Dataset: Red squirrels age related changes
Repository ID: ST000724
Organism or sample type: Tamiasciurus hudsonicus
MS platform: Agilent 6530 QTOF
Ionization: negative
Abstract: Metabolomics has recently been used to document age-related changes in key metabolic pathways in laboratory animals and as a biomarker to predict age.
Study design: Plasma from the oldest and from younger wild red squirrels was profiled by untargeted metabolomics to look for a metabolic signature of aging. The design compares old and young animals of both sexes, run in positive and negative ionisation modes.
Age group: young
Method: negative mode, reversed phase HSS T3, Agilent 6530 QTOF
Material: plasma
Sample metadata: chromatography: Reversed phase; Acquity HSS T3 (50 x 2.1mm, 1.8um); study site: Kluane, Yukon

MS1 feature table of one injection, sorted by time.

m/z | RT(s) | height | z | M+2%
230.872 | 1686 | 1.9e3 | - | -
174.881 | 1690 | 1.2e3 | - | -
249.843 | 1691 | 1.5e3 | - | -
658.592 | 1692 | 2.4e3 | 1 | 44
754.567 | 1692 | 3.9e3 | 1 | -
284.879 | 1693 | 1.7e3 | - | -
145.032 | 1694 | 1.2e3 | - | -
184.907 | 1694 | 1.2e3 | - | -
712.647 | 1699 | 3.1e3 | - | -
102.953 | 1699 | 2.5e3 | - | -
713.649 | 1701 | 1.4e3 | 1 | -
702.618 | 1701 | 6.8e3 | 1 | 43
835.534 | 1702 | 5.7e3 | 1 | -
199.851 | 1702 | 1.2e3 | - | -
780.582 | 1708 | 2.1e3 | - | -
764.571 | 1708 | 1.6e3 | 1 | -
684.608 | 1708 | 1.2e3 | - | -
173.931 | 1710 | 3.5e3 | - | -
102.942 | 1710 | 3.3e3 | - | -
184.909 | 1710 | 1.4e3 | - | -
180.972 | 1710 | 1.4e3 | - | -
903.523 | 1710 | 1.2e3 | - | -
102.933 | 1714 | 2.8e3 | - | -
102.953 | 1714 | 2.3e3 | - | -
138.892 | 1715 | 1.3e3 | - | -
284.877 | 1715 | 1.6e3 | - | -
230.872 | 1716 | 2.0e3 | - | -
207.923 | 1717 | 1.4e3 | - | -
242.941 | 1719 | 1.2e3 | - | -
102.933 | 1721 | 3.1e3 | - | -
102.953 | 1721 | 2.7e3 | - | -
792.582 | 1722 | 1.9e3 | - | -
696.603 | 1722 | 1.4e3 | 1 | 52
696.610 | 1722 | 1.4e3 | 1 | 50
102.945 | 1724 | 2.8e3 | - | -
255.232 | 1727 | 1.3e3 | - | -
242.943 | 1727 | 1.5e3 | - | -
102.933 | 1730 | 3.0e3 | - | -
102.954 | 1730 | 2.6e3 | - | -
102.944 | 1740 | 3.1e3 | - | -
174.879 | 1740 | 1.3e3 | - | -
174.882 | 1744 | 1.4e3 | - | -
230.871 | 1744 | 1.8e3 | - | -
138.895 | 1744 | 1.3e3 | - | -
132.869 | 1745 | 1.5e3 | - | -
159.945 | 1745 | 1.3e3 | - | -
201.885 | 1747 | 1.4e3 | - | -
102.953 | 1747 | 2.8e3 | - | -
768.581 | 1754 | 3.7e3 | 1 | 21
672.607 | 1754 | 2.7e3 | 1 | 34
102.945 | 1755 | 2.8e3 | - | -
218.958 | 1761 | 1.3e3 | - | -
162.840 | 1765 | 1.3e3 | - | -
132.872 | 1769 | 1.7e3 | - | -
102.933 | 1771 | 3.0e3 | - | -
101.024 | 1772 | 2.7e3 | - | -
778.587 | 1774 | 2.0e3 | 1 | -
207.923 | 1774 | 1.5e3 | - | -
174.881 | 1774 | 1.2e3 | - | -
695.639 | 1774 | 5.7e3 | 1 | 9
102.946 | 1776 | 2.9e3 | - | -
138.895 | 1778 | 1.4e3 | - | -
201.886 | 1779 | 1.3e3 | - | -
149.919 | 1785 | 1.3e3 | - | -
207.925 | 1785 | 1.3e3 | - | -
164.919 | 1787 | 1.9e3 | - | -
201.888 | 1794 | 1.6e3 | - | -
102.943 | 1795 | 2.9e3 | - | -
